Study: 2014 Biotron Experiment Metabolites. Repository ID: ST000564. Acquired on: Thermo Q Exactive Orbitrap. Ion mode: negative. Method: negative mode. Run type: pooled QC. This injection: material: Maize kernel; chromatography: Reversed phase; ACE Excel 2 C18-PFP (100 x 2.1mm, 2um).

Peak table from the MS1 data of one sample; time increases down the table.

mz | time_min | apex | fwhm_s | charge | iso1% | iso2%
285.2069 | 11.81 | 6.9e4 | 5 | 1 | 16 | -
112.9542 | 11.81 | 5.3e4 | 7 | - | - | -
118.9266 | 11.81 | 1.9e4 | 4 | - | - | -
143.0349 | 11.81 | 1.8e4 | 9 | - | - | -
264.9915 | 11.81 | 1.9e4 | 7 | - | - | -
353.1943 | 11.81 | 1.5e4 | 3 | - | - | -
91.0932 | 11.82 | 1.8e4 | 12 | - | - | -
89.0240 | 11.84 | 1.3e5 | 1 | - | - | -
92.9275 | 11.84 | 2.2e4 | 20 | - | - | -
157.0504 | 11.84 | 1.5e4 | 1 | - | - | -
343.2119 | 11.85 | 2.1e4 | 12 | - | - | -
189.8889 | 11.85 | 2.7e4 | 5 | - | - | -
177.0402 | 11.85 | 1.8e4 | 2 | - | - | -
112.9725 | 11.86 | 7.9e4 | 2 | - | - | -
331.2483 | 11.86 | 5.2e4 | 9 | 1 | 25 | -
205.0869 | 11.86 | 4.5e4 | 8 | 1 | 8 | -
90.9800 | 11.86 | 3.3e4 | 4 | - | - | -
112.9607 | 11.88 | 2.5e4 | 3 | - | - | -
113.0114 | 11.88 | 2.5e4 | 6 | - | - | -
302.8986 | 11.88 | 1.5e4 | 12 | - | - | -
293.1791 | 11.88 | 2.1e4 | 5 | - | - | -
90.9846 | 11.88 | 1.5e4 | 7 | - | - | -
193.0868 | 11.89 | 4.9e4 | 5 | - | - | -
91.0126 | 11.89 | 4.9e4 | 18 | - | - | -
140.9861 | 11.89 | 1.1e5 | 4 | - | - | -
311.1863 | 11.89 | 5.5e4 | 5 | 1 | 22 | -
118.9266 | 11.89 | 2.0e4 | 2 | - | - | -
113.0241 | 11.90 | 3.3e4 | 53 | - | - | -
177.0402 | 11.90 | 1.8e4 | 3 | - | - | -
112.9533 | 11.91 | 4.8e4 | 5 | - | - | -
331.0423 | 11.91 | 7.4e4 | 6 | 1 | 14 | -
277.1438 | 11.91 | 1.8e4 | 5 | - | - | -
109.0406 | 11.91 | 1.6e4 | 18 | - | - | -
190.9913 | 11.92 | 1.7e4 | 4 | - | - | -
253.1806 | 11.92 | 1.6e4 | 3 | - | - | -
194.0946 | 11.92 | 1.9e4 | 4 | - | - | -
87.0082 | 11.93 | 1.5e5 | 16 | - | - | -
75.0081 | 11.93 | 6.2e4 | 11 | - | - | -
360.2751 | 11.93 | 3.9e4 | 5 | 1 | 13 | -
91.0259 | 11.93 | 3.2e4 | 5 | - | - | -
113.0037 | 11.93 | 1.8e4 | 4 | - | - | -
189.9313 | 11.93 | 1.6e4 | 16 | - | - | -
89.0240 | 11.94 | 1.3e5 | 20 | - | - | -
313.1652 | 11.94 | 3.6e4 | 5 | - | - | -
255.1215 | 11.94 | 1.9e4 | 10 | - | - | -
96.9597 | 11.94 | 1.8e5 | 4 | - | - | -
132.9916 | 11.94 | 1.6e4 | 6 | - | - | -
219.0072 | 11.95 | 2.6e4 | 5 | - | - | -
287.2225 | 11.95 | 4.1e4 | 6 | - | - | -
118.9266 | 11.95 | 2.3e4 | 5 | - | - | -
187.1339 | 11.96 | 8.5e4 | 10 | 1 | 14 | -
130.9655 | 11.96 | 2.0e4 | 7 | - | - | -
241.1443 | 11.97 | 2.1e4 | 12 | - | - | -
120.0566 | 11.97 | 1.8e4 | 8 | - | - | -
78.9585 | 11.97 | 2.5e4 | 19 | - | - | -
249.0766 | 11.97 | 2.1e4 | 5 | - | - | -
207.1387 | 11.98 | 2.2e4 | 5 | - | - | -
453.9253 | 11.98 | 1.7e4 | 11 | - | - | -
374.9058 | 11.98 | 6.2e4 | 366 | - | - | -
91.0276 | 11.98 | 2.8e4 | 2 | - | - | -
255.1600 | 11.98 | 1.7e4 | 5 | - | - | -
112.9725 | 12.00 | 7.2e4 | 5 | - | - | -
113.0173 | 12.00 | 4.9e4 | 4 | - | - | -
318.9517 | 12.00 | 2.4e4 | 24 | - | - | -
307.1546 | 12.01 | 3.0e4 | 6 | - | - | -
126.0196 | 12.01 | 1.6e4 | 4 | - | - | -
244.8973 | 12.01 | 1.6e4 | 6 | - | - | -
285.2069 | 12.01 | 7.9e4 | 6 | 1 | 20 | -
353.1945 | 12.01 | 1.7e4 | 5 | - | - | -
357.2643 | 12.02 | 2.4e4 | 8 | - | - | -
118.9266 | 12.03 | 1.9e4 | 2 | - | - | -
112.9545 | 12.03 | 4.5e4 | 2 | - | - | -
113.0174 | 12.04 | 5.0e4 | 3 | - | - | -
91.0259 | 12.04 | 3.2e4 | 4 | - | - | -
376.9032 | 12.04 | 2.0e4 | 13 | - | - | -
90.9937 | 12.04 | 4.3e4 | 4 | - | - | -
231.1599 | 12.04 | 2.4e4 | 16 | - | - | -
332.9211 | 12.04 | 1.8e4 | 3 | - | - | -
305.0816 | 12.05 | 3.4e4 | 6 | - | - | -
118.9266 | 12.05 | 2.3e4 | 3 | - | - | -
193.9069 | 12.05 | 2.2e4 | 4 | - | - | -
296.9974 | 12.07 | 4.5e4 | 5 | - | - | -
83.0358 | 12.07 | 3.9e4 | 195 | - | - | -
431.3375 | 12.07 | 2.6e4 | 4 | - | - | -
285.1167 | 12.08 | 6.3e4 | 5 | 1 | 14 | -
112.9532 | 12.08 | 5.3e4 | 3 | - | - | -
165.0192 | 12.08 | 1.9e4 | 7 | - | - | -
350.2463 | 12.09 | 1.8e4 | 5 | - | - | -
134.0471 | 12.09 | 1.6e4 | 6 | - | - | -
213.1493 | 12.10 | 2.0e4 | 14 | - | - | -
273.2070 | 12.10 | 1.5e4 | 4 | - | - | -
113.0166 | 12.10 | 5.3e4 | 2 | - | - | -
112.9723 | 12.11 | 7.4e4 | 6 | - | - | -
75.0080 | 12.11 | 6.1e4 | 2 | - | - | -
90.9935 | 12.11 | 4.6e4 | 9 | - | - | -
118.9265 | 12.11 | 2.0e4 | 2 | - | - | -
183.1023 | 12.11 | 1.5e4 | 5 | - | - | -
112.9536 | 12.11 | 5.1e4 | 5 | - | - | -
257.1753 | 12.13 | 5.3e4 | 4 | 1 | 20 | -
201.1492 | 12.13 | 3.4e4 | 6 | - | - | -
112.9822 | 12.13 | 1.3e5 | 100 | - | - | -
140.9861 | 12.13 | 1.1e5 | 2 | - | - | -
222.9153 | 12.13 | 1.7e4 | 7 | - | - | -
189.8889 | 12.13 | 1.6e4 | 3 | - | - | -
75.0080 | 12.16 | 4.9e4 | 3 | - | - | -
271.1335 | 12.16 | 1.8e4 | 3 | - | - | -
510.8807 | 12.16 | 1.6e4 | 3 | - | - | -
218.9860 | 12.16 | 2.1e4 | 6 | - | - | -
140.9861 | 12.17 | 1.0e5 | 3 | - | - | -
243.1600 | 12.18 | 2.2e4 | 6 | - | - | -
379.2096 | 12.19 | 3.1e4 | 15 | - | - | -
368.9766 | 12.19 | 2.2e4 | 11 | - | - | -
118.9266 | 12.19 | 2.1e4 | 2 | - | - | -
279.1601 | 12.19 | 8.0e4 | 4 | 1 | 17 | -
112.9543 | 12.20 | 4.6e4 | 2 | - | - | -
112.9595 | 12.20 | 2.0e4 | 10 | - | - | -
96.9597 | 12.21 | 1.7e5 | 1 | - | - | -
177.0920 | 12.21 | 9.5e4 | 5 | 1 | 16 | -
329.1522 | 12.21 | 3.3e4 | 5 | - | - | -
391.1525 | 12.21 | 1.8e4 | 3 | - | - | -
251.1287 | 12.21 | 1.6e4 | 4 | - | - | -
311.2228 | 12.22 | 1.6e5 | 14 | 1 | 20 | 3
429.1498 | 12.22 | 1.5e5 | 5 | - | - | -
136.9096 | 12.22 | 1.9e4 | 12 | - | - | -
112.9724 | 12.22 | 7.2e4 | 2 | - | - | -
236.1049 | 12.22 | 5.8e4 | 5 | 1 | 21 | -
221.1540 | 12.22 | 5.2e4 | 4 | 1 | 19 | -
497.1387 | 12.22 | 4.8e4 | 4 | 1 | 34 | -
118.9265 | 12.22 | 2.0e4 | 2 | - | - | -
236.1418 | 12.23 | 3.7e4 | 4 | - | - | -
351.1336 | 12.23 | 2.3e4 | 5 | - | - | -
565.1240 | 12.23 | 2.3e4 | 3 | - | - | -
395.2431 | 12.23 | 2.0e4 | 4 | - | - | -
423.1337 | 12.23 | 2.0e4 | 4 | - | - | -
430.1532 | 12.23 | 3.2e4 | 4 | - | - | -
220.1457 | 12.23 | 3.0e4 | 5 | - | - | -
356.2440 | 12.23 | 2.8e4 | 5 | - | - | -
269.1758 | 12.23 | 2.7e4 | 7 | - | - | -
273.2071 | 12.24 | 2.9e4 | 6 | - | - | -
211.1336 | 12.24 | 1.6e4 | 7 | - | - | -
240.9108 | 12.24 | 1.5e4 | 2 | - | - | -
360.2752 | 12.25 | 1.4e5 | 6 | 1 | 23 | -
93.0075 | 12.26 | 1.1e5 | 48 | - | - | -
75.0081 | 12.26 | 5.7e4 | 18 | - | - | -
280.9828 | 12.26 | 1.9e4 | 7 | - | - | -
353.1945 | 12.26 | 2.7e4 | 5 | - | - | -
96.9597 | 12.27 | 1.7e5 | 6 | - | - | -
285.2069 | 12.27 | 1.1e5 | 7 | 1 | 16 | -
112.9725 | 12.27 | 7.0e4 | 2 | - | - | -
228.9024 | 12.27 | 1.6e4 | 7 | - | - | -
112.9597 | 12.28 | 2.5e4 | 5 | - | - | -
90.9847 | 12.28 | 1.7e4 | 4 | - | - | -
251.1321 | 12.28 | 1.5e4 | 3 | - | - | -
89.0240 | 12.29 | 1.4e5 | 26 | - | - | -
243.9774 | 12.29 | 2.1e4 | 3 | - | - | -
377.1576 | 12.29 | 7.6e4 | 4 | 1 | 26 | -
355.1760 | 12.29 | 2.4e4 | 3 | - | - | -
512.9590 | 12.29 | 1.7e4 | 7 | - | - | -
380.9760 | 12.30 | 7.3e4 | 9 | - | - | -
132.9917 | 12.30 | 1.5e4 | 24 | - | - | -
87.0082 | 12.30 | 1.3e5 | 7 | - | - | -
113.0117 | 12.30 | 2.3e4 | 4 | - | - | -
168.9891 | 12.30 | 2.3e4 | 6 | - | - | -
90.9853 | 12.30 | 1.8e4 | 5 | - | - | -
165.0192 | 12.30 | 1.7e4 | 10 | - | - | -
207.1386 | 12.31 | 8.3e4 | 6 | 1 | 15 | -
112.9535 | 12.31 | 5.2e4 | 2 | - | - | -
119.9469 | 12.31 | 1.6e4 | 18 | - | - | -
91.0125 | 12.32 | 5.4e4 | 4 | - | - | -
307.1546 | 12.32 | 2.2e4 | 5 | - | - | -
140.9861 | 12.33 | 1.2e5 | 8 | - | - | -
98.0243 | 12.33 | 4.5e4 | 105 | - | - | -
112.9547 | 12.33 | 4.4e4 | 4 | - | - | -
445.9754 | 12.33 | 2.6e4 | 13 | - | - | -
237.1492 | 12.33 | 1.6e4 | 4 | - | - | -
142.9816 | 12.34 | 4.6e4 | 56 | - | - | -
328.9032 | 12.35 | 2.2e4 | 31 | - | - | -
118.9267 | 12.35 | 1.9e4 | 7 | - | - | -
112.9722 | 12.36 | 7.1e4 | 8 | - | - | -
358.2600 | 12.36 | 2.5e4 | 5 | - | - | -
180.0789 | 12.36 | 1.5e4 | 6 | - | - | -
113.0172 | 12.36 | 5.4e4 | 8 | - | - | -
91.0263 | 12.36 | 3.4e4 | 15 | - | - | -
87.0082 | 12.37 | 1.4e5 | 14 | - | - | -
197.1182 | 12.37 | 2.0e4 | 4 | - | - | -
243.1961 | 12.38 | 1.6e4 | 6 | - | - | -
189.9313 | 12.38 | 1.5e4 | 4 | - | - | -
287.2230 | 12.38 | 1.4e5 | 4 | 1 | 19 | -
140.9861 | 12.38 | 1.2e5 | 4 | - | - | -
520.9094 | 12.38 | 6.8e4 | 317 | - | - | -
355.2099 | 12.39 | 3.1e4 | 4 | - | - | -
126.0196 | 12.39 | 1.8e4 | 10 | - | - | -
423.1978 | 12.39 | 1.5e4 | 3 | - | - | -
452.9223 | 12.40 | 1.4e5 | 389 | - | - | -
381.2260 | 12.40 | 3.8e4 | 16 | 1 | 28 | -
118.9266 | 12.40 | 2.0e4 | 5 | - | - | -
91.0125 | 12.41 | 5.4e4 | 9 | - | - | -
252.0876 | 12.41 | 3.0e4 | 4 | - | - | -
98.9555 | 12.41 | 7.0e4 | 124 | - | - | -
94.9946 | 12.41 | 2.0e4 | 10 | - | - | -
308.9161 | 12.42 | 4.1e4 | 271 | - | - | -
355.1759 | 12.42 | 2.0e4 | 5 | - | - | -
112.9532 | 12.43 | 5.5e4 | 5 | - | - | -
90.9799 | 12.43 | 3.3e4 | 2 | - | - | -
116.0351 | 12.43 | 1.7e4 | 12 | - | - | -
343.2120 | 12.44 | 4.2e4 | 4 | 1 | 23 | -
112.9593 | 12.44 | 2.3e4 | 3 | - | - | -
190.9913 | 12.44 | 1.7e4 | 6 | - | - | -
96.9597 | 12.45 | 1.7e5 | 12 | - | - | -
435.2964 | 12.45 | 4.7e4 | 5 | 1 | 27 | -
209.1544 | 12.45 | 2.0e4 | 5 | - | - | -
346.9742 | 12.45 | 1.8e4 | 4 | - | - | -
91.0215 | 12.45 | 1.6e4 | 3 | - | - | -
365.1943 | 12.45 | 1.5e4 | 3 | - | - | -
140.9861 | 12.45 | 1.1e5 | 1 | - | - | -
117.9287 | 12.45 | 8.8e4 | 483 | - | - | -
424.0314 | 12.45 | 2.9e4 | 6 | - | - | -
368.9766 | 12.46 | 9.8e4 | 7 | 1 | 10 | -
397.0112 | 12.46 | 6.5e4 | 7 | 1 | 18 | 45
112.9545 | 12.46 | 4.9e4 | 6 | - | - | -
113.0117 | 12.46 | 2.2e4 | 3 | - | - | -
361.0351 | 12.46 | 1.7e4 | 3 | - | - | -
138.0196 | 12.46 | 1.5e4 | 12 | - | - | -
475.0273 | 12.47 | 1.1e5 | 7 | 1 | 25 | -
307.1552 | 12.47 | 1.8e4 | 5 | - | - | -
112.9601 | 12.48 | 2.8e4 | 10 | - | - | -
413.9693 | 12.48 | 2.4e4 | 5 | - | - | -
157.0506 | 12.48 | 1.6e4 | 2 | - | - | -
171.0662 | 12.48 | 1.9e4 | 7 | - | - | -
410.0401 | 12.49 | 3.1e4 | 6 | - | - | -
283.1914 | 12.49 | 2.0e4 | 7 | - | - | -
198.8941 | 12.49 | 1.8e4 | 4 | - | - | -
90.9936 | 12.49 | 4.4e4 | 3 | - | - | -
185.1181 | 12.50 | 5.7e4 | 10 | - | - | -
183.9917 | 12.50 | 3.4e4 | 150 | - | - | -
90.9849 | 12.50 | 1.6e4 | 7 | - | - | -
140.9861 | 12.51 | 1.3e5 | 7 | - | - | -
353.1943 | 12.51 | 2.9e4 | 4 | - | - | -
285.2068 | 12.51 | 1.4e5 | 5 | 1 | 19 | -
301.2378 | 12.51 | 3.3e4 | 4 | - | - | -
277.1810 | 12.51 | 3.3e4 | 5 | - | - | -
281.0621 | 12.52 | 5.2e4 | 6 | 1 | 17 | -
113.0104 | 12.52 | 2.7e4 | 7 | - | - | -
224.0926 | 12.52 | 2.0e4 | 5 | - | - | -
356.2439 | 12.52 | 1.7e4 | 6 | - | - | -
287.2229 | 12.53 | 1.4e5 | 5 | 1 | 17 | -
355.2099 | 12.53 | 3.4e4 | 4 | - | - | -
90.9805 | 12.53 | 3.3e4 | 6 | - | - | -
118.9267 | 12.53 | 2.4e4 | 18 | - | - | -
190.9913 | 12.53 | 1.6e4 | 3 | - | - | -
346.9940 | 12.54 | 3.6e4 | 4 | - | - | -
75.0081 | 12.55 | 5.6e4 | 9 | - | - | -
314.2414 | 12.55 | 4.2e4 | 7 | 1 | 13 | -
140.9806 | 12.55 | 1.7e4 | 8 | - | - | -
112.9727 | 12.56 | 1.1e5 | 7 | - | - | -
90.9940 | 12.56 | 6.7e4 | 6 | - | - | -
383.2409 | 12.56 | 3.0e4 | 8 | - | - | -
87.0083 | 12.57 | 1.3e5 | 3 | - | - | -
142.9816 | 12.57 | 5.3e4 | 8 | - | - | -
113.0174 | 12.57 | 5.3e4 | 5 | - | - | -
91.0262 | 12.57 | 3.3e4 | 12 | - | - | -
291.1716 | 12.57 | 2.9e4 | 5 | - | - | -
268.9760 | 12.57 | 1.8e4 | 3 | - | - | -
224.1654 | 12.57 | 1.7e4 | 4 | - | - | -
180.0789 | 12.57 | 1.6e4 | 11 | - | - | -
314.9879 | 12.58 | 2.9e4 | 5 | - | - | -
358.2598 | 12.58 | 3.2e4 | 5 | - | - | -
245.1756 | 12.60 | 2.1e4 | 14 | - | - | -
271.1916 | 12.61 | 4.8e4 | 6 | - | - | -
112.9547 | 12.61 | 4.0e4 | 5 | - | - | -
90.9809 | 12.61 | 2.3e4 | 4 | - | - | -
481.0419 | 12.61 | 4.9e4 | 5 | - | - | -
377.1581 | 12.62 | 4.2e4 | 5 | - | - | -
395.2050 | 12.62 | 1.9e4 | 8 | - | - | -
96.9597 | 12.63 | 1.7e5 | 14 | - | - | -
327.2177 | 12.63 | 9.1e4 | 14 | - | - | -
201.1493 | 12.63 | 2.5e4 | 13 | - | - | -
210.9832 | 12.63 | 1.5e4 | 3 | - | - | -
656.8849 | 12.64 | 1.8e4 | 9 | - | - | -
357.2645 | 12.64 | 1.5e4 | 4 | - | - | -
112.9531 | 12.64 | 4.9e4 | 4 | - | - | -
90.9798 | 12.64 | 2.9e4 | 4 | - | - | -
328.2210 | 12.64 | 2.1e4 | 6 | - | - | -
356.2439 | 12.64 | 1.6e4 | 3 | - | - | -
249.1494 | 12.65 | 5.3e4 | 6 | 1 | 22 | -
75.0081 | 12.65 | 5.0e4 | 4 | - | - | -
283.1914 | 12.66 | 1.9e4 | 12 | - | - | -
413.1419 | 12.66 | 1.7e4 | 4 | - | - | -
113.1102 | 12.67 | 3.0e4 | 2 | - | - | -
241.1444 | 12.67 | 2.5e4 | 5 | - | - | -
112.8600 | 12.67 | 2.0e4 | 2 | - | - | -
332.9215 | 12.67 | 1.5e4 | 2 | - | - | -
140.9861 | 12.67 | 1.3e5 | 4 | - | - | -
113.0101 | 12.67 | 2.4e4 | 3 | - | - | -
307.1556 | 12.67 | 1.7e4 | 2 | - | - | -
129.0558 | 12.68 | 1.7e4 | 6 | - | - | -
285.2068 | 12.69 | 1.3e5 | 8 | 1 | 20 | -
89.0240 | 12.69 | 1.2e5 | 4 | - | - | -
90.9809 | 12.69 | 2.3e4 | 6 | - | - | -
227.1650 | 12.69 | 1.8e4 | 14 | - | - | -
301.2379 | 12.69 | 2.9e4 | 5 | - | - | -
112.9602 | 12.69 | 2.7e4 | 7 | - | - | -
140.9861 | 12.70 | 1.2e5 | 1 | - | - | -
325.2021 | 12.70 | 3.0e4 | 24 | - | - | -
353.1943 | 12.71 | 3.0e4 | 6 | - | - | -
112.9674 | 12.71 | 2.2e4 | 2 | - | - | -
375.1035 | 12.72 | 2.1e4 | 6 | - | - | -
111.0312 | 12.72 | 1.7e4 | 5 | - | - | -
91.0212 | 12.72 | 1.7e4 | 14 | - | - | -
307.1159 | 12.72 | 9.4e4 | 5 | 1 | 12 | -
195.1389 | 12.72 | 2.6e4 | 5 | - | - | -
415.3168 | 12.72 | 1.7e4 | 5 | - | - | -
142.9817 | 12.73 | 5.7e4 | 13 | - | - | -
113.0171 | 12.73 | 5.5e4 | 8 | - | - | -
453.9258 | 12.73 | 1.7e4 | 5 | - | - | -
140.9861 | 12.73 | 1.3e5 | 2 | - | - | -
91.0261 | 12.73 | 3.6e4 | 4 | - | - | -
90.9846 | 12.73 | 1.7e4 | 12 | - | - | -
126.0196 | 12.75 | 1.8e4 | 11 | - | - | -
98.9555 | 12.75 | 7.3e4 | 15 | - | - | -
140.9861 | 12.76 | 1.2e5 | 1 | - | - | -
113.0170 | 12.76 | 5.2e4 | 5 | - | - | -
91.0128 | 12.76 | 5.1e4 | 14 | - | - | -
91.0220 | 12.76 | 1.6e4 | 13 | - | - | -
113.0113 | 12.77 | 2.7e4 | 8 | - | - | -
193.0868 | 12.77 | 2.3e4 | 8 | - | - | -
215.1651 | 12.78 | 4.5e4 | 5 | - | - | -
96.9597 | 12.78 | 1.5e5 | 4 | - | - | -
112.9533 | 12.78 | 5.0e4 | 3 | - | - | -
379.1730 | 12.78 | 4.4e4 | 4 | 1 | 19 | -
333.1673 | 12.78 | 1.9e4 | 4 | - | - | -
899.5808 | 12.78 | 1.6e4 | 9 | - | - | -
401.1550 | 12.79 | 2.0e4 | 3 | - | - | -
143.0349 | 12.79 | 1.6e4 | 4 | - | - | -
537.0976 | 12.80 | 2.2e4 | 4 | - | - | -
239.1650 | 12.80 | 1.7e4 | 4 | - | - | -
130.9836 | 12.80 | 1.5e4 | 2 | - | - | -
75.0081 | 12.80 | 5.6e4 | 28 | - | - | -
469.1099 | 12.80 | 4.5e4 | 6 | - | - | -
197.1182 | 12.80 | 3.3e4 | 4 | - | - | -
346.9940 | 12.80 | 2.6e4 | 6 | - | - | -
191.9320 | 12.80 | 1.9e4 | 2 | - | - | -
218.9859 | 12.80 | 1.8e4 | 13 | - | - | -
173.0817 | 12.80 | 1.8e4 | 9 | - | - | -
401.1226 | 12.82 | 1.2e5 | 5 | 1 | 20 | -
337.1188 | 12.82 | 5.6e4 | 31 | 1 | 22 | -
323.1061 | 12.82 | 2.5e4 | 5 | - | - | -
142.9817 | 12.82 | 6.3e4 | 2 | - | - | -
119.9469 | 12.82 | 1.8e4 | 7 | - | - | -
270.1346 | 12.83 | 9.3e4 | 37 | - | - | -
112.9721 | 12.83 | 7.8e4 | 7 | - | - | -
132.9917 | 12.83 | 1.6e4 | 6 | - | - | -
388.3070 | 12.85 | 2.8e4 | 5 | - | - | -
271.1916 | 12.86 | 3.9e4 | 5 | - | - | -
250.9646 | 12.86 | 3.8e4 | 304 | - | - | -
383.1448 | 12.86 | 2.9e4 | 3 | - | - | -
355.2099 | 12.86 | 2.6e4 | 2 | - | - | -
139.0036 | 12.86 | 2.1e4 | 59 | - | - | -
176.9520 | 12.86 | 1.7e4 | 10 | - | - | -
351.1337 | 12.87 | 2.8e4 | 2 | - | - | -
565.1245 | 12.87 | 2.2e4 | 5 | - | - | -
329.1522 | 12.87 | 1.7e4 | 4 | - | - | -
429.1498 | 12.88 | 1.6e5 | 5 | 1 | 24 | -
287.2229 | 12.88 | 7.8e4 | 6 | 1 | 20 | -
497.1387 | 12.88 | 5.6e4 | 5 | 1 | 23 | -
91.0266 | 12.88 | 2.9e4 | 5 | - | - | -
96.9597 | 12.89 | 1.6e5 | 6 | - | - | -
451.2290 | 12.89 | 6.2e4 | 4 | 1 | 23 | -
229.9973 | 12.89 | 2.0e4 | 16 | - | - | -
142.9817 | 12.90 | 6.1e4 | 5 | - | - | -
353.1945 | 12.90 | 2.1e4 | 7 | - | - | -
119.0249 | 12.90 | 2.0e4 | 16 | - | - | -
351.2305 | 12.90 | 1.7e4 | 2 | - | - | -
89.0240 | 12.91 | 1.3e5 | 14 | - | - | -
285.2069 | 12.91 | 1.0e5 | 6 | 1 | 19 | -
90.9936 | 12.91 | 4.0e4 | 7 | - | - | -
519.2161 | 12.91 | 2.3e4 | 4 | - | - | -
562.8971 | 12.91 | 1.5e4 | 3 | - | - | -
94.9946 | 12.91 | 1.9e4 | 10 | - | - | -
379.2095 | 12.92 | 3.8e4 | 10 | 1 | 23 | -
255.1233 | 12.92 | 3.0e4 | 4 | - | - | -
91.0932 | 12.92 | 1.7e4 | 11 | - | - | -
305.1752 | 12.92 | 2.1e4 | 3 | - | - | -
112.9607 | 12.92 | 2.1e4 | 8 | - | - | -
313.0784 | 12.92 | 1.6e4 | 4 | - | - | -
335.0510 | 12.93 | 1.6e4 | 3 | - | - | -
321.2102 | 12.93 | 1.5e4 | 4 | - | - | -
405.1051 | 12.93 | 1.8e4 | 20 | - | - | -
144.9432 | 12.93 | 1.8e4 | 13 | - | - | -
87.0083 | 12.94 | 1.3e5 | 22 | - | - | -
358.2599 | 12.94 | 7.3e4 | 6 | 1 | 22 | -
142.9817 | 12.94 | 5.9e4 | 4 | - | - | -
297.1704 | 12.94 | 1.8e4 | 4 | - | - | -
562.9563 | 12.94 | 1.7e4 | 8 | - | - | -
430.9728 | 12.95 | 5.4e4 | 10 | - | - | -
112.9533 | 12.95 | 5.2e4 | 4 | - | - | -
197.9628 | 12.95 | 4.8e4 | 339 | - | - | -
301.2378 | 12.95 | 2.6e4 | 7 | - | - | -
96.9597 | 12.95 | 1.5e5 | 4 | - | - | -
89.0240 | 12.95 | 1.2e5 | 2 | - | - | -
